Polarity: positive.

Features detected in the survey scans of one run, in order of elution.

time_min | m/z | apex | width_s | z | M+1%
1.89 | 346.074 | 1.1e1 | 3 | - | -
1.90 | 111.024 | 2.5e1 | 3 | - | -
1.90 | 218.958 | 1.0e1 | 5 | - | -
1.94 | 169.024 | 2.4e1 | 4 | - | -
1.94 | 159.971 | 1.2e1 | 6 | - | -
1.95 | 111.030 | 1.9e1 | 4 | - | -
1.95 | 169.957 | 5.1e0 | 4 | - | -
1.96 | 321.013 | 8.1e0 | 5 | - | -
1.98 | 119.044 | 8.1e0 | 6 | - | -
1.99 | 101.043 | 8.8e0 | 3 | - | -
2.00 | 114.970 | 1.7e1 | 5 | - | -
2.02 | 111.021 | 1.6e1 | 3 | - | -
2.02 | 143.955 | 1.5e1 | 5 | - | -
2.05 | 133.105 | 9.0e1 | 3 | - | -
2.06 | 171.994 | 1.1e1 | 4 | - | -
2.06 | 101.038 | 8.3e0 | 6 | - | -
2.06 | 111.972 | 5.1e0 | 5 | - | -
2.11 | 113.967 | 3.1e1 | 5 | - | -
2.11 | 139.964 | 3.0e0 | 6 | - | -
2.12 | 141.962 | 8.4e1 | 11 | - | -
2.12 | 347.128 | 2.3e1 | 3 | - | -
2.13 | 241.150 | 1.3e1 | 3 | - | -
2.16 | 157.039 | 9.1e0 | 4 | - | -
2.16 | 100.512 | 6.2e0 | 3 | - | -
2.16 | 102.096 | 9.1e0 | 4 | - | -
2.18 | 155.003 | 1.4e1 | 5 | - | -
2.21 | 111.975 | 5.9e0 | 5 | - | -
2.22 | 157.999 | 2.4e1 | 5 | - | -
2.23 | 140.973 | 5.8e0 | 7 | - | -
2.23 | 285.057 | 5.4e0 | 4 | - | -
2.24 | 110.017 | 9.1e0 | 5 | - | -
2.25 | 114.967 | 1.3e1 | 4 | - | -
2.26 | 101.037 | 1.2e1 | 6 | - | -
2.27 | 140.952 | 3.1e0 | 5 | - | -
2.29 | 145.954 | 9.0e0 | 4 | - | -
2.30 | 129.052 | 9.1e0 | 4 | - | -
2.30 | 102.084 | 6.1e0 | 3 | - | -
2.30 | 165.055 | 4.6e0 | 2 | - | -
2.32 | 156.956 | 1.3e1 | 4 | - | -
2.34 | 141.962 | 6.5e1 | 4 | - | -
2.35 | 128.954 | 3.5e1 | 10 | - | -
2.35 | 114.972 | 1.5e1 | 5 | - | -
2.37 | 314.190 | 6.1e0 | 4 | - | -
2.38 | 141.959 | 7.1e1 | 12 | - | -
2.38 | 158.000 | 2.1e1 | 4 | - | -
2.38 | 208.931 | 8.1e0 | 4 | - | -
2.38 | 210.915 | 6.8e0 | 8 | - | -
2.39 | 113.966 | 3.7e1 | 6 | - | -
2.40 | 143.042 | 6.1e0 | 5 | - | -
2.41 | 102.008 | 7.8e0 | 5 | - | -
2.41 | 241.895 | 5.1e0 | 5 | - | -
2.42 | 186.955 | 3.8e1 | 6 | - | -
2.43 | 112.013 | 8.2e0 | 5 | - | -
2.44 | 114.972 | 1.5e1 | 6 | - | -
2.44 | 145.957 | 7.1e0 | 5 | - | -
2.46 | 112.966 | 7.7e0 | 4 | - | -
2.48 | 142.956 | 6.1e0 | 6 | - | -
2.49 | 141.965 | 6.5e1 | 4 | - | -
2.51 | 129.032 | 1.0e1 | 4 | - | -
2.51 | 101.057 | 9.2e0 | 5 | - | -
2.52 | 171.995 | 1.5e1 | 7 | - | -
2.53 | 113.968 | 3.4e1 | 5 | - | -
2.53 | 147.052 | 6.1e0 | 4 | - | -
2.55 | 145.944 | 1.0e1 | 5 | - | -
2.55 | 111.987 | 4.1e0 | 4 | - | -
2.57 | 141.966 | 5.2e1 | 4 | - | -
2.57 | 101.045 | 7.8e0 | 7 | - | -
2.58 | 155.001 | 8.1e0 | 3 | - | -
2.60 | 112.017 | 1.0e1 | 5 | - | -
2.61 | 139.018 | 1.8e1 | 7 | - | -
2.61 | 202.957 | 1.6e1 | 3 | - | -
2.61 | 102.012 | 1.1e1 | 8 | - | -
2.61 | 112.030 | 8.7e0 | 4 | - | -
2.62 | 147.058 | 6.1e0 | 5 | - | -
2.66 | 159.958 | 1.1e1 | 4 | - | -
2.66 | 141.961 | 6.4e1 | 13 | - | -
2.66 | 128.954 | 2.3e1 | 3 | - | -
2.67 | 157.042 | 6.1e0 | 3 | - | -
2.67 | 126.973 | 6.1e0 | 6 | - | -
2.67 | 111.525 | 4.1e0 | 5 | - | -
2.68 | 112.009 | 7.1e0 | 3 | - | -
2.68 | 100.013 | 3.0e0 | 7 | - | -
2.71 | 130.004 | 7.1e0 | 4 | - | -
2.71 | 114.974 | 1.3e1 | 5 | - | -
2.72 | 110.020 | 1.7e1 | 14 | - | -
2.73 | 115.967 | 5.1e0 | 5 | - | -
2.73 | 169.970 | 4.1e0 | 4 | - | -
2.74 | 111.022 | 4.5e1 | 5 | - | -
2.76 | 199.986 | 7.8e0 | 5 | - | -
2.77 | 100.506 | 4.2e0 | 7 | - | -
2.82 | 186.959 | 4.6e1 | 10 | - | -
2.82 | 155.007 | 8.7e0 | 5 | - | -
2.82 | 236.930 | 6.1e0 | 5 | - | -
2.82 | 139.017 | 1.4e1 | 4 | - | -
2.83 | 113.967 | 4.3e1 | 10 | - | -
2.84 | 102.097 | 7.1e0 | 3 | - | -
2.86 | 171.991 | 1.5e1 | 5 | - | -
2.87 | 339.066 | 1.7e1 | 2 | - | -
2.88 | 154.995 | 1.0e1 | 4 | - | -
2.88 | 102.089 | 5.1e0 | 5 | - | -
2.91 | 165.047 | 8.1e0 | 3 | - | -
2.92 | 236.942 | 1.1e1 | 5 | - | -
2.98 | 113.965 | 4.6e1 | 16 | - | -
2.99 | 112.020 | 1.7e1 | 8 | - | -
2.99 | 169.964 | 1.3e1 | 4 | - | -
2.99 | 129.044 | 1.2e1 | 5 | - | -
3.01 | 102.016 | 1.0e1 | 4 | - | -
3.02 | 110.016 | 1.4e1 | 3 | - | -
3.03 | 117.939 | 6.1e0 | 4 | - | -
3.05 | 119.059 | 5.1e0 | 5 | - | -
3.05 | 151.955 | 4.1e0 | 3 | - | -
3.09 | 128.953 | 3.1e1 | 7 | - | -
3.09 | 119.059 | 5.1e0 | 5 | - | -
3.12 | 114.973 | 1.1e1 | 4 | - | -
3.12 | 202.947 | 1.1e1 | 4 | - | -
3.15 | 221.042 | 8.1e0 | 5 | - | -
3.17 | 110.019 | 1.8e1 | 4 | - | -
3.17 | 145.927 | 1.0e1 | 4 | - | -
3.18 | 111.022 | 4.9e1 | 8 | - | -
3.19 | 146.056 | 1.2e1 | 2 | - | -
3.19 | 112.030 | 9.1e0 | 6 | - | -
3.20 | 209.094 | 4.0e1 | 3 | - | -
3.20 | 157.036 | 1.1e1 | 4 | - | -
3.21 | 114.967 | 1.1e1 | 6 | - | -
3.22 | 139.033 | 1.2e1 | 7 | - | -
3.23 | 101.040 | 7.0e0 | 4 | - | -
3.24 | 599.133 | 9.2e0 | 5 | - | -
3.25 | 111.525 | 5.1e0 | 3 | - | -
3.27 | 155.980 | 4.1e0 | 3 | - | -
3.28 | 111.021 | 5.1e1 | 8 | - | -
3.28 | 182.981 | 1.8e1 | 5 | - | -
3.28 | 151.944 | 7.1e0 | 4 | - | -
3.29 | 111.025 | 4.1e1 | 4 | - | -
3.30 | 210.923 | 6.1e0 | 5 | - | -
3.31 | 419.136 | 2.2e1 | 3 | - | -
3.31 | 151.966 | 3.0e0 | 5 | - | -
3.32 | 158.000 | 3.0e1 | 6 | - | -
3.32 | 143.046 | 8.8e0 | 4 | - | -
3.33 | 141.963 | 5.3e1 | 11 | - | -
3.33 | 102.028 | 1.1e1 | 4 | - | -
3.33 | 223.981 | 8.2e0 | 3 | - | -
3.35 | 110.020 | 2.1e1 | 4 | - | -
3.37 | 186.957 | 3.6e1 | 7 | - | -
3.37 | 171.990 | 1.6e1 | 4 | - | -
3.37 | 100.510 | 1.0e1 | 5 | - | -
3.42 | 185.011 | 5.1e0 | 5 | - | -
3.46 | 130.970 | 7.1e1 | 11 | - | -
3.46 | 157.030 | 8.1e0 | 5 | - | -
3.47 | 111.979 | 1.0e1 | 6 | - | -
3.48 | 166.006 | 5.1e0 | 5 | - | -
3.48 | 236.943 | 1.3e1 | 7 | - | -
3.48 | 112.952 | 6.1e0 | 3 | - | -
3.50 | 102.021 | 1.2e1 | 3 | - | -
3.50 | 100.501 | 4.1e0 | 3 | - | -
3.51 | 130.029 | 5.1e0 | 4 | - | -
3.51 | 139.974 | 5.1e0 | 4 | - | -
3.52 | 130.970 | 7.1e1 | 12 | - | -
3.52 | 193.931 | 3.9e0 | 4 | - | -
3.53 | 156.965 | 1.3e1 | 4 | - | -
3.53 | 143.036 | 8.7e0 | 6 | - | -
3.54 | 130.007 | 1.4e1 | 6 | - | -
3.54 | 169.965 | 7.1e0 | 5 | - | -
3.56 | 111.022 | 5.8e1 | 8 | - | -
3.56 | 127.073 | 2.1e1 | 4 | - | -
3.56 | 102.034 | 1.0e1 | 4 | - | -
3.58 | 147.047 | 1.0e1 | 5 | - | -
3.59 | 159.960 | 1.1e1 | 4 | - | -
3.59 | 112.018 | 2.0e1 | 6 | - | -
3.59 | 112.970 | 7.1e0 | 6 | - | -
3.60 | 139.967 | 6.1e0 | 4 | - | -
3.61 | 609.115 | 3.2e1 | 4 | - | -
3.62 | 156.963 | 1.2e1 | 5 | - | -
3.63 | 158.014 | 2.4e1 | 4 | - | -
3.64 | 438.165 | 3.0e1 | 3 | - | -
3.64 | 145.938 | 1.1e1 | 4 | - | -
3.64 | 149.941 | 1.1e1 | 3 | - | -
3.66 | 113.965 | 3.1e1 | 3 | - | -
3.67 | 130.011 | 1.1e1 | 4 | - | -
3.68 | 129.030 | 8.3e0 | 5 | - | -
3.69 | 141.961 | 4.7e1 | 7 | - | -
3.69 | 157.996 | 1.8e1 | 5 | - | -
3.69 | 603.103 | 6.1e0 | 5 | - | -
3.69 | 209.949 | 5.1e0 | 4 | - | -
3.70 | 128.952 | 2.9e1 | 6 | - | -
3.71 | 186.973 | 3.2e1 | 4 | - | -
3.71 | 743.203 | 2.6e1 | 6 | - | -
3.71 | 143.958 | 1.1e1 | 6 | - | -
3.72 | 158.006 | 3.0e1 | 7 | - | -
3.72 | 102.030 | 1.2e1 | 5 | - | -
3.73 | 156.996 | 7.5e0 | 6 | - | -
3.73 | 258.884 | 5.1e0 | 4 | - | -
3.75 | 113.968 | 3.6e1 | 7 | - | -
3.76 | 111.022 | 5.5e1 | 14 | - | -
3.76 | 154.993 | 1.2e1 | 4 | - | -
3.78 | 171.999 | 1.6e1 | 3 | - | -
3.80 | 102.092 | 5.1e0 | 6 | - | -
3.81 | 579.130 | 7.4e1 | 4 | - | -
3.81 | 585.146 | 3.0e1 | 5 | - | -
3.81 | 154.989 | 1.5e1 | 3 | - | -
3.84 | 128.947 | 2.3e1 | 5 | - | -
3.85 | 584.532 | 1.8e1 | 5 | - | -
3.85 | 156.972 | 1.4e1 | 13 | - | -
3.86 | 406.160 | 8.2e1 | 11 | - | -
3.86 | 607.602 | 7.4e1 | 3 | - | -
3.86 | 1163.263 | 4.4e1 | 3 | - | -
3.86 | 113.965 | 2.8e1 | 6 | - | -
3.86 | 607.098 | 1.6e1 | 4 | - | -
3.86 | 1183.275 | 7.8e1 | 3 | - | -
3.86 | 338.545 | 7.1e1 | 6 | - | -
3.88 | 139.032 | 1.1e1 | 3 | - | -
3.92 | 662.069 | 2.6e1 | 4 | - | -
3.93 | 625.132 | 2.0e1 | 4 | - | -
3.97 | 100.508 | 1.2e1 | 5 | - | -
3.98 | 112.015 | 2.1e1 | 4 | - | -
3.98 | 157.028 | 4.7e0 | 3 | - | -
3.99 | 113.969 | 3.5e1 | 3 | - | -
3.99 | 158.008 | 3.2e1 | 7 | - | -
4.00 | 130.970 | 7.5e1 | 18 | 1 | 7
4.00 | 158.003 | 3.3e1 | 4 | - | -
4.01 | 202.951 | 8.1e0 | 4 | - | -
4.03 | 443.120 | 2.0e1 | 3 | - | -
4.04 | 141.971 | 4.0e1 | 4 | - | -
4.05 | 113.966 | 4.1e1 | 3 | - | -
4.05 | 114.966 | 1.0e1 | 7 | - | -
4.05 | 249.033 | 4.1e0 | 5 | - | -
4.07 | 156.963 | 9.1e0 | 5 | - | -
4.13 | 115.964 | 7.1e0 | 4 | - | -
4.14 | 102.017 | 7.4e0 | 4 | - | -
4.16 | 660.095 | 2.3e1 | 5 | - | -
4.16 | 618.543 | 1.0e1 | 3 | - | -
4.18 | 304.140 | 8.1e0 | 3 | - | -
4.19 | 612.140 | 1.5e1 | 5 | - | -
4.19 | 130.001 | 8.1e0 | 6 | - | -
4.20 | 547.149 | 1.3e1 | 3 | - | -
4.22 | 111.019 | 5.8e1 | 4 | - | -
4.22 | 110.028 | 2.1e1 | 4 | - | -
4.23 | 139.021 | 1.1e1 | 6 | - | -
4.24 | 182.973 | 2.1e1 | 5 | - | -
4.24 | 186.959 | 5.1e1 | 5 | - | -
4.25 | 156.957 | 9.7e0 | 6 | - | -
4.26 | 463.144 | 3.0e0 | 3 | - | -
4.27 | 145.939 | 1.2e1 | 3 | - | -
4.28 | 647.076 | 1.3e1 | 3 | - | -
4.29 | 623.123 | 2.9e1 | 3 | - | -
4.31 | 102.014 | 1.4e1 | 4 | - | -
4.35 | 100.507 | 1.0e1 | 6 | - | -
4.35 | 110.016 | 2.1e1 | 6 | - | -
4.36 | 111.022 | 6.8e1 | 31 | - | -
4.40 | 813.141 | 2.1e1 | 3 | - | -
4.41 | 664.058 | 2.9e1 | 5 | - | -
4.41 | 680.092 | 5.9e1 | 4 | - | -
4.41 | 1250.394 | 1.0e1 | 3 | - | -
4.44 | 840.059 | 1.6e1 | 4 | - | -
4.44 | 143.952 | 6.1e0 | 5 | - | -
4.45 | 129.037 | 5.1e0 | 4 | - | -
4.47 | 100.513 | 9.1e0 | 3 | - | -
4.51 | 130.002 | 1.3e1 | 5 | - | -
4.51 | 142.972 | 6.8e0 | 3 | - | -
4.52 | 186.958 | 5.4e1 | 5 | - | -
4.52 | 155.001 | 1.0e1 | 6 | - | -
4.52 | 115.964 | 6.3e0 | 4 | - | -
4.53 | 654.151 | 3.7e1 | 4 | - | -
4.53 | 110.022 | 2.4e1 | 4 | - | -
4.53 | 667.099 | 1.1e1 | 5 | - | -
4.53 | 100.504 | 6.2e0 | 4 | - | -
4.54 | 580.194 | 1.2e1 | 3 | - | -
4.57 | 102.008 | 1.2e1 | 4 | - | -
4.57 | 141.966 | 4.4e1 | 13 | - | -
4.57 | 129.043 | 8.4e0 | 4 | - | -
4.57 | 236.178 | 6.1e0 | 3 | - | -
4.59 | 141.961 | 5.4e1 | 6 | - | -
4.59 | 788.226 | 4.3e1 | 3 | - | -
4.59 | 112.020 | 2.5e1 | 6 | - | -
4.60 | 171.991 | 1.9e1 | 5 | - | -
4.60 | 570.321 | 3.0e0 | 4 | - | -
4.63 | 139.031 | 1.2e1 | 7 | - | -
4.63 | 113.017 | 5.9e0 | 5 | - | -
4.63 | 626.157 | 1.0e1 | 5 | - | -
4.63 | 404.153 | 8.1e0 | 3 | - | -
4.65 | 612.189 | 1.2e1 | 3 | - | -
4.66 | 323.131 | 8.5e1 | 3 | - | -
4.66 | 112.962 | 7.1e0 | 6 | - | -
4.68 | 331.159 | 6.1e1 | 5 | - | -
4.68 | 184.969 | 1.2e1 | 8 | - | -
4.69 | 147.045 | 5.4e1 | 4 | - | -
4.69 | 546.209 | 1.8e1 | 4 | - | -
4.69 | 289.080 | 7.1e0 | 3 | - | -
4.71 | 111.021 | 7.6e1 | 20 | - | -
4.72 | 464.124 | 6.0e1 | 4 | - | -
4.72 | 102.090 | 6.1e0 | 5 | - | -
4.73 | 186.961 | 6.8e1 | 11 | - | -
4.73 | 102.016 | 1.2e1 | 3 | - | -
4.74 | 145.930 | 1.0e1 | 5 | - | -
4.74 | 450.108 | 5.0e1 | 3 | - | -
4.74 | 113.967 | 4.0e1 | 15 | - | -
4.75 | 110.019 | 3.3e1 | 8 | - | -
4.75 | 437.972 | 1.5e1 | 3 | - | -
4.76 | 479.123 | 9.1e1 | 4 | - | -
4.76 | 141.963 | 5.4e1 | 8 | - | -
4.76 | 139.022 | 1.3e1 | 5 | - | -
4.76 | 114.978 | 9.5e0 | 4 | - | -
4.77 | 128.956 | 3.2e1 | 10 | - | -
4.79 | 102.009 | 7.1e0 | 5 | - | -
4.79 | 111.024 | 7.6e1 | 9 | - | -
4.79 | 172.010 | 1.8e1 | 4 | - | -
4.80 | 155.005 | 1.1e1 | 5 | - | -
4.80 | 436.065 | 8.1e0 | 4 | - | -
4.81 | 158.000 | 3.3e1 | 4 | - | -
4.82 | 130.969 | 9.2e1 | 37 | - | -
4.82 | 112.015 | 3.1e1 | 5 | - | -
4.82 | 110.020 | 3.0e1 | 6 | - | -
4.84 | 165.046 | 1.3e1 | 4 | - | -
4.85 | 398.077 | 2.0e1 | 5 | - | -
4.86 | 854.123 | 5.6e1 | 3 | - | -
4.87 | 117.937 | 7.8e0 | 10 | - | -
4.88 | 1595.270 | 3.9e1 | 3 | - | -
4.88 | 648.086 | 2.8e1 | 4 | - | -
4.88 | 157.990 | 1.4e1 | 3 | - | -
4.89 | 414.560 | 1.4e1 | 3 | - | -
4.90 | 169.978 | 1.5e1 | 4 | - | -
4.90 | 578.154 | 1.7e1 | 5 | - | -
4.91 | 111.527 | 7.0e0 | 5 | - | -
4.93 | 114.987 | 8.1e0 | 4 | - | -
4.94 | 130.970 | 7.6e1 | 6 | - | -
4.94 | 149.949 | 1.4e1 | 4 | - | -
4.94 | 102.017 | 1.3e1 | 5 | - | -
4.96 | 567.156 | 3.8e1 | 5 | - | -
4.96 | 139.020 | 1.8e1 | 6 | - | -
4.97 | 112.014 | 3.8e1 | 8 | - | -
4.97 | 258.916 | 6.1e0 | 3 | - | -
4.98 | 234.946 | 9.1e0 | 5 | - | -
5.00 | 156.971 | 2.2e1 | 4 | - | -
5.00 | 596.177 | 1.2e1 | 4 | - | -
5.01 | 141.962 | 5.3e1 | 13 | - | -
5.01 | 625.170 | 1.2e1 | 3 | - | -
5.04 | 661.164 | 3.0e1 | 4 | - | -
5.04 | 171.992 | 1.7e1 | 5 | - | -
5.05 | 241.876 | 1.1e1 | 7 | - | -
5.07 | 128.954 | 3.0e1 | 6 | - | -
5.07 | 131.085 | 6.1e0 | 3 | - | -
5.07 | 102.095 | 6.1e0 | 4 | - | -
5.09 | 112.019 | 3.3e1 | 9 | - | -
5.09 | 158.003 | 3.0e1 | 5 | - | -
5.11 | 579.157 | 3.4e1 | 4 | - | -
5.11 | 101.046 | 9.1e0 | 9 | - | -
5.13 | 125.979 | 7.2e0 | 5 | - | -
5.14 | 317.030 | 7.1e1 | 5 | - | -
5.15 | 158.005 | 3.4e1 | 4 | - | -
5.18 | 236.938 | 1.3e1 | 4 | - | -
5.18 | 102.012 | 1.1e1 | 5 | - | -
5.18 | 112.959 | 7.8e0 | 3 | - | -
5.19 | 141.962 | 5.0e1 | 10 | - | -
5.19 | 315.219 | 9.1e0 | 4 | - | -
5.20 | 171.993 | 2.4e1 | 8 | - | -
5.20 | 535.289 | 1.2e1 | 4 | - | -
5.21 | 156.978 | 1.5e1 | 4 | - | -
5.21 | 125.985 | 5.1e0 | 3 | - | -
5.22 | 149.957 | 1.6e1 | 7 | - | -
5.22 | 131.959 | 6.1e0 | 4 | - | -
5.23 | 113.967 | 4.1e1 | 12 | - | -
5.23 | 159.967 | 2.7e1 | 6 | - | -
5.23 | 171.158 | 6.1e0 | 6 | - | -
5.26 | 130.966 | 8.4e1 | 4 | - | -
5.26 | 110.015 | 2.2e1 | 3 | - | -
5.26 | 159.964 | 1.9e1 | 8 | - | -
5.27 | 111.513 | 7.1e0 | 5 | - | -
5.29 | 428.023 | 7.1e0 | 3 | - | -
5.32 | 154.992 | 1.7e1 | 4 | - | -
5.34 | 101.048 | 8.1e0 | 3 | - | -
5.34 | 114.975 | 1.1e1 | 3 | - | -
5.35 | 186.960 | 8.1e1 | 6 | - | -
5.35 | 100.510 | 1.5e1 | 7 | - | -
5.35 | 130.010 | 1.2e1 | 4 | - | -
5.35 | 165.976 | 7.1e0 | 3 | - | -
5.36 | 195.142 | 1.9e1 | 4 | - | -
5.36 | 145.940 | 1.0e1 | 7 | - | -
5.37 | 815.201 | 5.1e0 | 5 | - | -
5.39 | 141.959 | 4.8e1 | 6 | - | -
5.40 | 184.983 | 1.5e1 | 3 | - | -
5.40 | 111.519 | 9.1e0 | 4 | - | -
5.42 | 158.004 | 3.0e1 | 7 | - | -
5.42 | 169.973 | 2.2e1 | 5 | - | -
5.42 | 139.031 | 1.5e1 | 7 | - | -
5.42 | 859.188 | 5.1e0 | 3 | - | -
5.46 | 113.018 | 1.5e1 | 2 | - | -
5.48 | 112.015 | 4.0e1 | 10 | - | -
5.48 | 154.986 | 2.3e1 | 8 | - | -
5.48 | 172.985 | 9.4e0 | 5 | - | -
5.49 | 145.935 | 9.1e0 | 3 | - | -
5.50 | 112.966 | 7.1e0 | 5 | - | -
5.50 | 141.962 | 5.8e1 | 6 | - | -
5.50 | 159.963 | 2.0e1 | 6 | - | -
5.50 | 208.933 | 4.8e0 | 7 | - | -
5.52 | 495.153 | 2.0e1 | 4 | - | -
5.53 | 111.986 | 1.0e1 | 4 | - | -
5.54 | 711.191 | 6.7e1 | 5 | - | -
5.54 | 199.978 | 1.0e1 | 5 | - | -
5.54 | 111.521 | 1.0e1 | 5 | - | -
5.56 | 115.962 | 8.1e0 | 5 | - | -
5.57 | 113.964 | 3.8e1 | 3 | - | -
